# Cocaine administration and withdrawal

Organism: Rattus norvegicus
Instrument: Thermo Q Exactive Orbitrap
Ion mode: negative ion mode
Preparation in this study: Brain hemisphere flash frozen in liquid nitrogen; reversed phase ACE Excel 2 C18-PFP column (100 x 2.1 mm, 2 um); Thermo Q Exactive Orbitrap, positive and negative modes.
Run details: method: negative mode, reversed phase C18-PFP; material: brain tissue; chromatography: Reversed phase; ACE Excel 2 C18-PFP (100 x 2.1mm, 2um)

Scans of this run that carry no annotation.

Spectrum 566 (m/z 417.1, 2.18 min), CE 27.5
Intense (33-100%): 208.2

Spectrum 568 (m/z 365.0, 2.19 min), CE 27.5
Intense (33-100%): 275.0 | Moderate (8-33%): 317.2 203.1 305.0 | Faint (0-8%): 347.2 287.1 245.2 161.0

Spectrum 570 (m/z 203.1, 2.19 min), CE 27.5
Intense (33-100%): 159.0 | Moderate (8-33%): 116.0 185.9 142.0 | Faint (0-8%): 158.0 160.1 172.9 203.1

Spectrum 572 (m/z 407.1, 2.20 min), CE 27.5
Intense (33-100%): 203.1

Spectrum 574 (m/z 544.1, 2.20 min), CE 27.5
Intense (33-100%): 203.1 | Faint (0-8%): 159.0

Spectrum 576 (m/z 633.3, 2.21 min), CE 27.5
Intense (33-100%): 429.2 | Moderate (8-33%): 430.2 | Faint (0-8%): 298.1

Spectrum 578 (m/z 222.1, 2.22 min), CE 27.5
Intense (33-100%): 178.0

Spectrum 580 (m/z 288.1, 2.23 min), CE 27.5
Intense (33-100%): 208.0 | Moderate (8-33%): 209.1 206.1

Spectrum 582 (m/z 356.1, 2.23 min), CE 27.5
Intense (33-100%): 194.1

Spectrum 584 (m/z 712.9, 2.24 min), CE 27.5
Intense (33-100%): 356.2 | Faint (0-8%): 355.0 694.0 693.0 353.9 668.2 593.3 549.0 704.1 592.3 623.3 438.2

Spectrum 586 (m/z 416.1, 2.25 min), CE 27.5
Intense (33-100%): 399.1 | Faint (0-8%): 373.2 223.1 372.4 206.1 400.0 397.4

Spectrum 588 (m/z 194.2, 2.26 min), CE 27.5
Intense (33-100%): 122.9 194.1 | Moderate (8-33%): 135.1 122.1 124.1 | Faint (0-8%): 136.0 134.1 105.0 176.2 91.0 107.2 149.0 151.2 58.1

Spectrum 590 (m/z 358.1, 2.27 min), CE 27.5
Intense (33-100%): 121.9 195.1 194.1 | Faint (0-8%): 196.1 340.3

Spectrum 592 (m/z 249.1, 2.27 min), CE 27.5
Intense (33-100%): 130.9 | Moderate (8-33%): 174.0 | Faint (0-8%): 112.9 205.0 74.0 189.8

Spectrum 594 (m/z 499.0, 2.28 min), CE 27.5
Intense (33-100%): 249.0

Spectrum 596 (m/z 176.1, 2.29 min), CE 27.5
Intense (33-100%): 176.0 | Faint (0-8%): 148.0 133.1 149.1 132.0 157.0

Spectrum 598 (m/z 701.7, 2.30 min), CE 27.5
Intense (33-100%): 692.6 590.0 | Moderate (8-33%): 683.6 677.6 590.9 670.2 670.9 | Faint (0-8%): 671.5 568.1 684.4 581.1 686.5 568.9 678.4 632.9 599.4 657.2 682.6 658.3 633.6 426.3 668.9 662.3 581.9

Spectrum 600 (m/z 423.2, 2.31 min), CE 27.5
Intense (33-100%): 217.0 379.0 | Moderate (8-33%): 218.0 | Faint (0-8%): 261.0 380.2 405.2 404.1 262.1 406.3

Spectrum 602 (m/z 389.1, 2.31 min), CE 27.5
Intense (33-100%): 194.0 | Faint (0-8%): 226.0

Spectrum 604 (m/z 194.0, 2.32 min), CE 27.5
Intense (33-100%): 123.0 194.0 | Moderate (8-33%): 134.9 | Faint (0-8%): 122.0 152.0 124.1

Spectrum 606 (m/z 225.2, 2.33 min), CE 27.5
Intense (33-100%): 83.0 207.1 | Moderate (8-33%): 143.1 81.0 209.1 | Faint (0-8%): 208.2 125.1 181.1 83.9 192.1 193.0 179.9 178.1 225.2 196.1 107.3 152.1 129.0 144.1 182.0 163.2 126.0

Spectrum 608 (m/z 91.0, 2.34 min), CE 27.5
Intense (33-100%): 91.0 | Faint (0-8%): 71.0 58.9 89.0

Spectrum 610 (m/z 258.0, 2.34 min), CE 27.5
Intense (33-100%): 199.0 | Faint (0-8%): 240.1 178.1 170.1 239.0

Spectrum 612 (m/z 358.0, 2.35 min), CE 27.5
Intense (33-100%): 121.9 | Faint (0-8%): 340.1 314.0 339.2 313.2

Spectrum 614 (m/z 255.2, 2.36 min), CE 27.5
Intense (33-100%): 237.0 255.2 235.9 211.1 161.9 238.0 96.9 | Moderate (8-33%): 209.1 227.1 194.3 183.0 212.0 222.1 209.9 134.8 167.1 213.2 239.9 165.0 184.2 161.0 239.2 192.3 208.0 | Faint (0-8%): 136.8 218.1 135.6 185.2 89.0 207.3 104.1 163.0 200.9 109.0 197.3 226.2

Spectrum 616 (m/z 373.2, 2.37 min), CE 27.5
Intense (33-100%): 148.9 223.0 356.1 | Moderate (8-33%): 355.0 | Faint (0-8%): 205.8 328.2 357.1 285.2 311.3 121.1 224.0 150.0 310.6 341.1 275.1 299.3 312.2 340.1 300.2 330.1 329.2 263.2 342.2

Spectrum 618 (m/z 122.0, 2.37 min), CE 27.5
Intense (33-100%): 122.0 | Moderate (8-33%): 78.0 | Faint (0-8%): 77.1

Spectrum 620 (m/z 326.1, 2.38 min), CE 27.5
Intense (33-100%): 282.1 | Moderate (8-33%): 283.2 | Faint (0-8%): 206.1 281.1 308.1

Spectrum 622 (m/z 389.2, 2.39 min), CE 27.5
Intense (33-100%): 309.1 307.1 | Moderate (8-33%): 233.1 263.0 308.2 310.1 277.1 289.0 265.2 | Faint (0-8%): 245.1 234.1 374.0 259.1 264.2 215.2 248.0 231.1 278.1 201.2 266.1 195.0 345.2 344.3 290.2 218.1 292.1 165.1 326.2 274.2 346.0 230.1 370.2

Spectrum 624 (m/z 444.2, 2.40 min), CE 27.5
Intense (33-100%): 400.1 427.0 | Moderate (8-33%): 383.1 192.0 | Faint (0-8%): 207.0 190.0 401.1 283.1 236.0 428.0 150.1

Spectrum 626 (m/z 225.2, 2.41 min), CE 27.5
Intense (33-100%): 82.9 207.1 | Moderate (8-33%): 143.1 81.0 | Faint (0-8%): 125.0 208.1 192.0 209.0 84.0 181.1 209.8 74.0 144.0 180.0 225.2 126.1 216.7

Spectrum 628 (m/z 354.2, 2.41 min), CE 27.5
Intense (33-100%): 192.0 | Faint (0-8%): 193.1

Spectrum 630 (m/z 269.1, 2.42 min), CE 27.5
Intense (33-100%): 251.1 131.0 225.1 | Moderate (8-33%): 255.1 194.1 | Faint (0-8%): 207.0 181.0 112.9 252.1 150.1 176.1 226.1 241.1 124.2 195.2 201.1

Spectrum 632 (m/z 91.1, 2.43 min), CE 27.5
Intense (33-100%): 91.0 | Faint (0-8%): 70.9 59.0 88.9

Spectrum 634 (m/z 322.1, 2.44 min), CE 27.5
Intense (33-100%): 159.9 | Faint (0-8%): 161.0

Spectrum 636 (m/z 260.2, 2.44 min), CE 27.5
Intense (33-100%): 131.0 | Moderate (8-33%): 217.1 132.1 | Faint (0-8%): 216.1 199.1 186.0 218.0 237.6 84.0 215.0

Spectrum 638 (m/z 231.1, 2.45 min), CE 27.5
Intense (33-100%): 155.9 73.9 | Faint (0-8%): 187.0 188.1 157.1

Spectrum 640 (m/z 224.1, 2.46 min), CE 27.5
Intense (33-100%): 192.0

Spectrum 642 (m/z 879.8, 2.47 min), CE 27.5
Intense (33-100%): 861.8 849.2 848.5 | Moderate (8-33%): 857.7 870.7 862.9 853.1 554.5 | Faint (0-8%): 839.7 749.7 860.7 840.5 759.9 768.1 836.2 846.8 768.9 855.9 850.0 858.5 797.5 812.4 656.8 834.3 544.6 647.1 872.0 617.9 855.2 831.3 555.4 835.4 819.2 837.6 500.2 358.0

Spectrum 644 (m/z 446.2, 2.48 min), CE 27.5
Intense (33-100%): 366.1 | Moderate (8-33%): 367.2 364.1 402.1 401.1 | Faint (0-8%): 334.1 335.2 428.1 429.1 222.1 403.1 427.2
